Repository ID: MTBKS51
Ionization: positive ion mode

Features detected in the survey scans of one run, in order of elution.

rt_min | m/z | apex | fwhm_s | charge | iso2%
16.69 | 113.133 | 4.2e1 | 3 | - | -
16.70 | 423.351 | 1.1e2 | 16 | - | -
16.70 | 489.409 | 1.0e2 | 6 | - | -
16.70 | 437.377 | 9.8e1 | 15 | - | -
16.70 | 537.514 | 8.6e1 | 4 | - | -
16.70 | 518.453 | 8.1e1 | 8 | - | -
16.70 | 654.594 | 5.3e1 | 5 | - | -
16.70 | 405.320 | 3.9e1 | 12 | - | -
16.71 | 394.326 | 1.1e2 | 5 | - | -
16.71 | 261.150 | 9.8e1 | 4 | - | -
16.71 | 543.443 | 9.5e1 | 3 | - | -
16.71 | 397.337 | 8.2e1 | 12 | - | -
16.71 | 518.465 | 7.4e1 | 9 | - | -
16.71 | 408.356 | 6.4e1 | 5 | - | -
16.71 | 788.609 | 5.5e1 | 4 | - | -
16.71 | 403.304 | 5.4e1 | 8 | - | -
16.71 | 426.402 | 5.2e1 | 4 | - | -
16.71 | 395.338 | 4.7e1 | 5 | - | -
16.71 | 637.663 | 3.4e1 | 5 | - | -
16.71 | 359.233 | 3.0e1 | 4 | - | -
16.72 | 505.436 | 9.4e1 | 6 | - | -
16.72 | 502.414 | 6.3e1 | 3 | - | -
16.72 | 377.308 | 6.0e1 | 6 | - | -
16.72 | 403.297 | 5.1e1 | 5 | - | -
16.72 | 382.332 | 4.8e1 | 5 | - | -
16.73 | 634.608 | 1.1e2 | 7 | - | -
16.73 | 517.440 | 9.5e1 | 4 | - | -
16.73 | 632.605 | 9.4e1 | 6 | - | -
16.73 | 507.458 | 9.2e1 | 7 | - | -
16.73 | 380.325 | 8.7e1 | 20 | - | -
16.73 | 523.500 | 7.8e1 | 3 | - | -
16.73 | 102.092 | 6.1e1 | 10 | - | -
16.73 | 457.357 | 5.5e1 | 19 | - | -
16.73 | 619.436 | 5.0e1 | 4 | - | -
16.73 | 514.435 | 4.9e1 | 8 | - | -
16.73 | 420.353 | 4.8e1 | 14 | - | -
16.73 | 349.289 | 4.4e1 | 9 | - | -
16.73 | 398.366 | 4.4e1 | 4 | - | -
16.73 | 444.348 | 4.3e1 | 6 | - | -
16.73 | 795.551 | 3.9e1 | 3 | - | -
